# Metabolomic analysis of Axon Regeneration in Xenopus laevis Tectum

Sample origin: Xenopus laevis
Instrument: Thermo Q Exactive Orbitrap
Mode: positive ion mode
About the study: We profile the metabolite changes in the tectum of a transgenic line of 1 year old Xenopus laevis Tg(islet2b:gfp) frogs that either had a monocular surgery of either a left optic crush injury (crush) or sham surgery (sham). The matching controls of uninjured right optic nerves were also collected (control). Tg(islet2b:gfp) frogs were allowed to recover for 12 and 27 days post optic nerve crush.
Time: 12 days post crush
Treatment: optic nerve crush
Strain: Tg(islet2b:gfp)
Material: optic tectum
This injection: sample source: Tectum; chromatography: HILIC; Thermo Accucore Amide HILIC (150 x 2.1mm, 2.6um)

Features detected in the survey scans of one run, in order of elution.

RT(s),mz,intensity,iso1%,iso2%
176,270.3147,3.1e5,-,-
176,338.2599,2.9e5,-,-
176,764.5202,2.6e5,38,-
176,114.1277,2.6e5,-,-
176,193.1331,2.6e5,-,-
176,82.0530,2.5e5,-,-
176,635.3649,2.5e5,-,-
176,220.2054,2.0e5,-,-
176,106.0864,2.0e5,-,-
176,444.3306,2.0e5,-,-
176,792.5523,1.9e5,61,-
176,97.0399,1.8e5,-,-
176,562.3421,1.8e5,-,-
176,478.2918,1.7e5,-,-
176,334.2862,1.4e5,-,-
176,87.1001,1.3e5,-,-
176,96.9477,1.2e5,-,-
180,175.0013,1.9e6,-,-
180,242.2836,1.9e6,12,-
180,166.0720,1.8e6,-,-
180,271.2737,1.8e6,24,-
180,353.1443,1.8e6,29,-
180,273.1666,1.8e6,-,-
180,390.3355,1.7e6,29,-
180,532.3830,1.7e6,35,-
180,497.2344,1.7e6,21,-
180,620.4353,1.7e6,37,-
180,299.3050,1.6e6,23,-
180,236.1500,1.6e6,-,-
180,195.1488,1.5e6,-,-
180,376.3564,1.5e6,25,-
180,372.2582,1.5e6,-,-
180,195.1224,1.5e6,-,-
180,423.2738,1.5e6,48,-
180,437.2346,1.5e6,18,-
180,239.1484,1.5e6,-,-
180,285.2893,1.5e6,28,-
180,388.3199,1.4e6,18,-
180,321.1301,1.4e6,-,-
180,132.1017,1.4e6,-,-
180,212.1488,1.4e6,-,-
180,664.4612,1.4e6,36,-
180,111.0918,1.4e6,-,-
180,368.4241,1.3e6,23,-
180,326.3773,1.3e6,30,-
180,308.2424,1.3e6,22,-
180,210.1347,1.3e6,-,-
180,203.1750,1.3e6,-,-
180,541.2607,1.3e6,20,-
180,272.0996,1.3e6,-,-
180,200.0538,1.3e6,-,-
180,250.1040,1.2e6,-,-
180,366.2912,1.2e6,24,26
180,116.1071,1.2e6,-,-
180,488.3568,1.2e6,26,-
180,208.1175,1.2e6,-,-
180,124.0869,1.1e6,-,-
180,312.2888,1.1e6,-,-
180,330.3147,1.1e6,-,-
180,272.2940,1.1e6,-,-
180,629.3130,1.1e6,-,-
180,277.1042,1.0e6,-,-
180,481.2606,1.0e6,-,-
180,251.1847,1.0e6,-,-
180,155.1176,9.9e5,-,-
180,585.2867,9.6e5,-,-
180,610.3701,9.6e5,-,-
180,312.3616,9.6e5,26,-
180,180.0586,9.6e5,-,-
180,153.1383,9.5e5,-,-
180,364.3199,9.5e5,-,-
180,566.3440,9.2e5,-,-
180,193.1332,9.0e5,-,-
180,102.1280,9.0e5,-,-
180,270.3147,9.0e5,-,-
180,937.4956,8.9e5,36,-
180,288.2888,8.9e5,-,-
180,270.2785,8.9e5,-,-
180,849.4432,8.9e5,38,-
180,198.0973,8.8e5,-,-
180,525.2867,8.6e5,-,-
180,296.2425,8.6e5,-,-
180,708.4874,8.3e5,57,-
180,893.4693,8.2e5,41,-
180,277.1133,8.1e5,-,-
180,123.0790,8.1e5,-,-
180,127.1229,8.0e5,-,-
180,342.3359,7.8e5,-,-
180,333.3290,7.7e5,-,-
180,444.3308,7.7e5,-,-
180,133.0759,7.6e5,-,-
180,761.3912,7.6e5,33,-
180,326.2164,7.6e5,-,-
180,114.1278,7.5e5,-,-
180,195.0985,7.5e5,-,-
180,569.3130,7.5e5,-,-
180,336.2733,7.4e5,-,-
180,250.2007,7.4e5,-,-
180,178.1587,7.4e5,-,-
180,215.1249,7.4e5,-,-
180,376.2835,7.3e5,34,-
180,654.3962,7.2e5,44,-
180,338.2599,7.1e5,-,-
180,805.4172,7.0e5,40,-
180,222.1694,7.0e5,-,-
180,337.1455,7.0e5,-,-
180,285.3272,6.8e5,-,-
180,220.2055,6.7e5,-,-
180,522.3180,6.7e5,-,-
180,717.3649,6.5e5,-,-
180,877.4953,6.5e5,51,-
180,921.5215,6.5e5,39,-
180,369.3829,6.4e5,-,-
180,673.3391,6.4e5,34,-
180,562.3420,6.3e5,-,-
180,268.2110,6.3e5,-,-
180,613.3391,6.3e5,-,-
180,401.2611,6.1e5,-,-
180,296.2939,6.1e5,-,-
180,200.2368,6.0e5,-,-
180,378.1970,6.0e5,-,-
180,214.2524,6.0e5,-,-
180,334.2729,5.9e5,-,-
180,833.4698,5.9e5,36,-
180,91.0536,5.9e5,12,-
180,421.3162,5.8e5,-,-
180,313.1977,5.8e5,-,-
180,416.2841,5.7e5,-,-
180,273.0837,5.6e5,-,-
180,752.5137,5.6e5,38,-
180,698.4219,5.6e5,43,-
180,144.9819,5.6e5,-,-
180,789.4435,5.5e5,54,-
180,334.2862,5.5e5,-,-
180,404.3148,5.3e5,-,-
180,119.1179,5.3e5,-,-
180,460.3104,5.3e5,-,-
180,302.2836,5.3e5,-,-
180,119.0842,5.2e5,-,-
180,303.1407,5.2e5,-,-
180,597.3383,5.2e5,-,-
180,138.0426,5.1e5,-,-
180,342.2112,5.1e5,-,-
180,701.3911,5.0e5,-,-
180,283.1745,5.0e5,-,-
180,553.3123,4.9e5,-,-
180,474.2898,4.8e5,-,-
180,340.3929,4.8e5,-,-
180,165.1383,4.8e5,-,-
180,252.1435,4.7e5,-,-
180,71.0820,4.7e5,-,-
180,641.3647,4.4e5,-,-
180,234.1847,4.4e5,-,-
180,389.2997,4.3e5,-,-
180,386.2374,4.2e5,-,-
180,340.3202,4.2e5,-,-
180,192.1744,4.1e5,-,-
180,158.1536,4.1e5,-,-
180,155.1442,4.1e5,-,-
180,657.3649,4.1e5,-,-
180,407.1665,4.0e5,-,-
180,212.2003,4.0e5,-,-
180,168.1573,4.0e5,-,-
180,286.2731,4.0e5,-,-
180,371.0915,4.0e5,-,-
180,173.0781,3.9e5,-,-
180,472.3620,3.9e5,-,-
180,518.3160,3.9e5,-,-
180,155.1539,3.8e5,-,-
180,282.1904,3.8e5,-,-
180,143.1177,3.8e5,-,-
180,478.2920,3.7e5,-,-
180,255.1561,3.6e5,-,-
180,190.1586,3.5e5,-,-
180,481.3154,3.5e5,-,-
180,477.7644,3.5e5,-,-
180,276.2681,3.5e5,-,-
180,745.4173,3.5e5,-,-
180,408.2437,3.5e5,-,-
180,430.2636,3.5e5,-,-
180,796.5393,3.4e5,-,-
180,244.2266,3.4e5,-,-
180,981.5209,3.4e5,-,-
180,599.3882,3.4e5,-,-
180,148.0965,3.4e5,-,-
180,183.1003,3.4e5,-,-
180,460.2753,3.3e5,-,-
180,83.0818,3.2e5,-,-
180,393.2848,3.2e5,-,-
180,206.1898,3.2e5,-,-
180,97.0763,3.2e5,-,-
180,402.3719,3.1e5,-,-
180,526.4301,3.1e5,-,-
180,635.3649,3.1e5,-,-
180,331.2080,3.0e5,-,-
180,509.2865,3.0e5,-,-
180,347.1666,3.0e5,-,-
180,392.3512,2.9e5,-,-
180,452.2664,2.9e5,-,-
180,568.3408,2.8e5,-,-
